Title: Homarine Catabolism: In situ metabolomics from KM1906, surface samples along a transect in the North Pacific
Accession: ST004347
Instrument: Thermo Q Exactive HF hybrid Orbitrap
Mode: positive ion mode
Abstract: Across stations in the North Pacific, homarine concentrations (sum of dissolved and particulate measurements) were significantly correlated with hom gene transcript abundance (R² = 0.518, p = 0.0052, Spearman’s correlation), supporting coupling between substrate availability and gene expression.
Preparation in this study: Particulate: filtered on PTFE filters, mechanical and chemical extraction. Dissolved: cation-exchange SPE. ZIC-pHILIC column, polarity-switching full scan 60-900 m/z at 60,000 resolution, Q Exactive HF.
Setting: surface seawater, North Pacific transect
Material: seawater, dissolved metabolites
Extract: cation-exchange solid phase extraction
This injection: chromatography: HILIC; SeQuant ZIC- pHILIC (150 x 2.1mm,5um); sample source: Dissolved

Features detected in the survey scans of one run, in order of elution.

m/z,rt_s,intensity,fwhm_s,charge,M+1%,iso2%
232.154,103,2.9e4,25,-,-,-
284.171,103,2.8e4,5,-,-,-
282.155,103,2.7e4,6,-,-,-
145.122,103,2.5e4,5,-,-,-
215.164,103,2.3e4,18,-,-,-
83.086,104,5.6e4,8,-,-,-
148.097,104,4.2e4,5,-,-,-
159.030,104,3.9e4,20,-,-,-
193.134,104,2.9e4,14,-,-,-
382.130,104,2.6e4,11,-,-,-
233.078,104,2.4e4,5,-,-,-
312.229,104,2.0e4,9,-,-,-
290.232,104,2.0e4,8,-,-,-
101.097,105,7.2e4,6,-,-,-
227.164,105,4.7e4,13,-,-,-
188.107,105,4.6e4,11,-,-,-
77.039,105,3.1e4,23,-,-,-
127.112,105,2.8e4,18,-,-,-
157.086,105,2.8e4,17,-,-,-
193.122,105,2.8e4,13,-,-,-
133.101,105,2.7e4,13,-,-,-
438.379,105,2.4e4,11,-,-,-
275.143,106,6.5e4,10,-,-,-
111.044,106,4.0e4,10,-,-,-
93.070,106,3.9e4,25,-,-,-
185.154,106,3.5e4,19,-,-,-
268.154,106,3.3e4,21,-,-,-
99.045,106,2.2e4,14,-,-,-
250.144,106,1.7e4,8,-,-,-
237.170,106,5.2e4,8,-,-,-
241.227,106,5.0e4,8,-,-,-
91.051,106,3.8e4,77,-,-,-
131.107,106,3.5e4,16,-,-,-
119.086,106,3.4e4,33,-,-,-
84.058,106,2.8e4,40,-,-,-
227.323,106,2.8e4,24,-,-,-
181.086,106,2.7e4,14,-,-,-
181.105,106,2.6e4,11,-,-,-
214.180,106,1.9e4,7,-,-,-
274.201,107,7.1e4,9,-,-,-
123.117,107,7.0e4,22,-,-,-
150.091,107,6.9e4,8,-,-,-
324.217,107,3.4e4,28,-,-,-
172.146,107,2.9e4,5,-,-,-
238.180,107,2.8e4,18,-,-,-
147.080,107,2.7e4,18,-,-,-
288.217,107,2.5e4,22,-,-,-
137.057,107,2.3e4,6,-,-,-
223.117,107,2.3e4,4,-,-,-
262.144,107,2.0e4,12,-,-,-
234.918,107,2.0e4,7,-,-,-
304.212,107,1.7e4,8,-,-,-
230.085,108,6.3e4,8,-,-,-
146.118,108,3.4e4,13,-,-,-
432.281,108,3.4e4,8,-,-,-
217.191,108,3.3e4,9,-,-,-
318.238,108,2.9e4,12,-,-,-
218.175,108,2.9e4,14,-,-,-
332.186,108,2.4e4,67,-,-,-
149.096,109,5.9e4,25,-,-,-
164.107,109,4.5e4,15,-,-,-
176.107,109,3.8e4,11,-,-,-
182.154,109,3.8e4,17,-,-,-
170.154,109,3.2e4,27,-,-,-
199.169,109,3.1e4,27,-,-,-
258.170,109,2.9e4,4,-,-,-
339.088,109,2.8e4,24,-,-,-
180.138,109,2.8e4,8,-,-,-
173.117,109,2.3e4,10,-,-,-
112.051,109,2.3e4,13,-,-,-
224.149,109,2.0e4,4,-,-,-
262.238,109,2.0e4,7,-,-,-
179.091,110,4.7e4,5,-,-,-
367.332,110,4.0e4,9,-,-,-
203.062,110,3.9e4,7,-,-,-
209.138,110,3.3e4,5,-,-,-
536.166,110,3.2e4,102,-,-,-
300.169,110,3.0e4,10,-,-,-
88.096,110,2.5e4,19,-,-,-
355.233,110,2.2e4,7,-,-,-
172.097,110,2.2e4,5,-,-,-
198.128,110,2.1e4,26,-,-,-
145.134,110,2.1e4,11,-,-,-
71.050,110,2.1e4,14,-,-,-
290.196,110,2.1e4,14,-,-,-
168.946,110,2.0e4,8,-,-,-
307.097,110,1.8e4,5,-,-,-
166.123,111,7.2e4,13,-,-,-
311.206,111,6.4e4,8,-,-,-
302.185,111,4.3e4,9,-,-,-
105.070,111,4.1e4,30,-,-,-
138.055,111,3.1e4,10,-,-,-
177.127,111,2.6e4,9,-,-,-
134.097,111,1.9e4,9,-,-,-
286.117,112,6.7e4,131,-,-,-
139.075,112,6.5e4,16,-,-,-
159.113,112,4.2e4,7,-,-,-
286.156,112,4.1e4,7,-,-,-
157.122,112,3.3e4,17,-,-,-
288.113,112,3.0e4,26,-,-,-
305.173,112,2.9e4,5,-,-,-
97.992,112,2.0e4,21,-,-,-
348.248,113,7.0e4,8,-,-,-
327.202,113,6.0e4,8,-,-,-
237.196,113,5.5e4,13,-,-,-
314.181,113,4.1e4,7,-,-,-
103.076,113,3.6e4,9,-,-,-
133.084,113,3.4e4,12,-,-,-
353.936,113,3.4e4,22,-,-,-
153.127,113,2.8e4,14,-,-,-
303.190,113,2.7e4,7,-,-,-
210.134,113,2.2e4,9,-,-,-
198.149,114,6.9e4,20,-,-,-
156.081,114,4.5e4,9,-,-,-
324.167,114,3.8e4,10,-,-,-
301.178,114,3.3e4,8,-,-,-
184.038,114,2.4e4,10,-,-,-
243.207,114,2.4e4,16,-,-,-
68.050,114,2.3e4,21,-,-,-
331.214,114,2.0e4,9,-,-,-
229.072,115,3.2e4,21,-,-,-
83.086,115,2.6e4,5,-,-,-
246.243,115,1.6e4,6,-,-,-
125.036,116,6.5e4,5,-,-,-
162.091,116,5.6e4,15,-,-,-
144.081,116,4.9e4,10,-,-,-
111.044,116,4.9e4,13,-,-,-
186.149,116,4.6e4,28,-,-,-
298.157,116,4.6e4,13,-,-,-
220.097,116,3.1e4,11,-,-,-
158.097,116,3.0e4,36,-,-,-
135.117,116,2.9e4,31,-,-,-
343.214,116,2.6e4,8,-,-,-
150.112,116,1.8e4,4,-,-,-
345.169,117,7.1e4,8,-,-,-
196.155,117,4.3e4,9,-,-,-
225.110,117,2.7e4,9,-,-,-
219.047,117,2.2e4,19,-,-,-
186.953,117,1.7e4,8,-,-,-
121.029,118,7.0e4,8,-,-,-
270.155,118,2.8e4,5,-,-,-
131.163,118,2.5e4,17,-,-,-
299.162,118,2.2e4,16,-,-,-
328.233,118,2.1e4,8,-,-,-
709.515,118,1.9e4,7,-,-,-
125.082,118,1.7e4,6,-,-,-
168.066,118,5.0e4,8,-,-,-
248.222,118,3.8e4,9,-,-,-
209.138,118,2.4e4,7,-,-,-
130.065,119,6.0e4,8,-,-,-
250.053,119,4.0e4,8,-,-,-
129.102,119,3.8e4,60,-,-,-
161.038,119,3.8e4,6,-,-,-
285.147,119,3.1e4,11,-,-,-
222.149,119,3.0e4,22,-,-,-
338.056,119,2.7e4,22,-,-,-
229.155,119,2.7e4,6,-,-,-
177.102,119,2.4e4,19,-,-,-
120.081,119,2.1e4,22,-,-,-
304.176,119,1.7e4,9,-,-,-
189.149,119,1.5e4,6,-,-,-
220.154,120,4.8e4,11,-,-,-
192.160,120,3.3e4,6,-,-,-
105.045,120,3.2e4,8,-,-,-
124.112,120,2.7e4,25,-,-,-
150.085,120,2.6e4,10,-,-,-
134.060,120,2.2e4,7,-,-,-
131.086,120,2.1e4,11,-,-,-
85.065,121,4.3e4,8,-,-,-
284.207,121,3.8e4,4,-,-,-
81.070,121,2.8e4,40,-,-,-
227.318,121,2.2e4,10,-,-,-
247.210,121,1.8e4,8,-,-,-
296.170,122,3.1e4,10,-,-,-
260.186,122,2.8e4,9,-,-,-
359.208,122,2.5e4,11,-,-,-
77.039,122,2.4e4,14,-,-,-
314.148,122,2.0e4,20,-,-,-
133.101,122,1.8e4,8,-,-,-
493.328,122,1.5e4,7,-,-,-
223.154,123,6.4e4,8,-,-,-
296.141,123,3.1e4,12,-,-,-
111.067,123,1.9e4,11,-,-,-
181.134,124,4.3e4,11,-,-,-
179.118,124,3.4e4,21,-,-,-
191.091,124,3.1e4,5,-,-,-
197.092,124,2.5e4,6,-,-,-
536.166,124,2.2e4,14,-,-,-
113.071,124,2.2e4,8,-,-,-
106.066,124,2.0e4,20,-,-,-
356.279,124,1.6e4,12,-,-,-
155.070,125,4.0e4,15,-,-,-
132.066,125,3.1e4,4,-,-,-
343.296,126,6.3e4,30,-,-,-
211.144,126,5.6e4,24,-,-,-
453.344,126,4.5e4,11,-,-,-
252.144,126,4.1e4,8,-,-,-
208.133,126,3.6e4,18,-,-,-
207.113,126,2.2e4,10,-,-,-
145.076,126,2.1e4,8,-,-,-
